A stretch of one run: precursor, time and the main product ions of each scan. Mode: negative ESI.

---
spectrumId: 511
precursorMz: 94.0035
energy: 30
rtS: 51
MZ: [56.197,56.940,57.111,64.005,65.131,68.279,94.004]
I: [4,4,5,58,4,5,100]

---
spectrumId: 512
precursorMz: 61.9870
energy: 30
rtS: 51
MZ: [61.987]
I: [100]

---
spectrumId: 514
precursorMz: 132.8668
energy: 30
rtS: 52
MZ: [65.013,71.013,115.003,132.867]
I: [1,2,6,100]

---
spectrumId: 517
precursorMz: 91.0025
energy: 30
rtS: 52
MZ: [64.871,74.989]
I: [60,100]

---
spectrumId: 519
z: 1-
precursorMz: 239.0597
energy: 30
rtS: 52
MZ: [91.021,223.028]
I: [8,100]

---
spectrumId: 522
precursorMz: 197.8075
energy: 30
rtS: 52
MZ: [160.841,162.838,197.808]
I: [36,99,100]

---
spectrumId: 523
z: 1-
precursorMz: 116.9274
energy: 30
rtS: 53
MZ: [73.028,99.925,116.927]
I: [2,17,100]

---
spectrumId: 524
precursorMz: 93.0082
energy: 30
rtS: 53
MZ: [64.005,65.013,65.997,93.008]
I: [3,40,12,100]

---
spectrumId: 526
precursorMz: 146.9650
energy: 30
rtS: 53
MZ: [61.987,87.925,87.933,102.948]
I: [100,9,5,23]

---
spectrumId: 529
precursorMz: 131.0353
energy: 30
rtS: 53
MZ: [56.389,63.665,67.639,89.013,131.035]
I: [8,9,8,100,22]

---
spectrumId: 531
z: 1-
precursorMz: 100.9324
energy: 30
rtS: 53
MZ: [66.059,100.932]
I: [1,100]

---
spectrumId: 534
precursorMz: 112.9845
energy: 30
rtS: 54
MZ: [57.865,67.934,68.994]
I: [55,52,100]

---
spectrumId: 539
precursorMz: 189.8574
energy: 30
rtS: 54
MZ: [61.987,101.950,110.006,143.864,161.875,189.858]
I: [20,6,31,100,48,15]

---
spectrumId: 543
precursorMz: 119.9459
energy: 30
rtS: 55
MZ: [61.987,99.045,119.945]
I: [100,3,4]

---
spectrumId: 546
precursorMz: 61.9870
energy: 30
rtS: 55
MZ: [61.987]
I: [100]

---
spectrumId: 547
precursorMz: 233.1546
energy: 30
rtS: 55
MZ: [84.985,196.877,233.155]
I: [1,1,100]

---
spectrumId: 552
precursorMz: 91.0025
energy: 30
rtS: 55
MZ: [50.002,61.011,71.926,74.989]
I: [100,7,7,15]

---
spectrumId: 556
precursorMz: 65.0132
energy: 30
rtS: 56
MZ: [64.005,65.013]
I: [3,100]

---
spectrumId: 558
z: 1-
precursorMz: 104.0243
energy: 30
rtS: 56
MZ: [60.963,74.024,99.924,104.024]
I: [15,22,25,100]

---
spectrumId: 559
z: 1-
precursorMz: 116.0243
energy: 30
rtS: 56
MZ: [65.013,89.013,116.024]
I: [61,48,100]

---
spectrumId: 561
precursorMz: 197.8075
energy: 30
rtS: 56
MZ: [160.841,162.838,197.807]
I: [32,87,100]

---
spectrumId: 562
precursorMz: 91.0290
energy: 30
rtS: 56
MZ: [50.002,64.018,91.029]
I: [48,10,100]

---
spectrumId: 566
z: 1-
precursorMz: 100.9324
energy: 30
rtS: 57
MZ: [99.925,100.932,100.960]
I: [62,100,4]

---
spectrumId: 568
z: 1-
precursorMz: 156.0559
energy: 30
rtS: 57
MZ: [57.974,61.987,115.028,129.045,156.055]
I: [32,24,17,81,100]

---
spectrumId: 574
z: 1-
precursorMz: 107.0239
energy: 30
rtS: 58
MZ: [64.005,65.013,107.024]
I: [8,100,70]

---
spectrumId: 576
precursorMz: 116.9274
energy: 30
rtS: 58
MZ: [73.028,90.017,99.925,116.927]
I: [1,1,17,100]

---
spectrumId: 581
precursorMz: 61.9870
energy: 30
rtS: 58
MZ: [61.987]
I: [100]

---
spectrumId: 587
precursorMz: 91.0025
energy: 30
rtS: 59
MZ: [50.002,64.018,65.013]
I: [100,49,4]

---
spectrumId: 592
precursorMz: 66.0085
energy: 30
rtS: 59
MZ: [66.008]
I: [100]

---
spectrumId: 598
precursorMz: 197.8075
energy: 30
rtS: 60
MZ: [160.841,162.838,197.807]
I: [34,86,100]

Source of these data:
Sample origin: Arabidopsis thaliana
Instrument: Thermo Q Exactive HF hybrid Orbitrap
Sample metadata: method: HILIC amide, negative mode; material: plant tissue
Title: Arabidopsis Nit1 knockout metabolomics
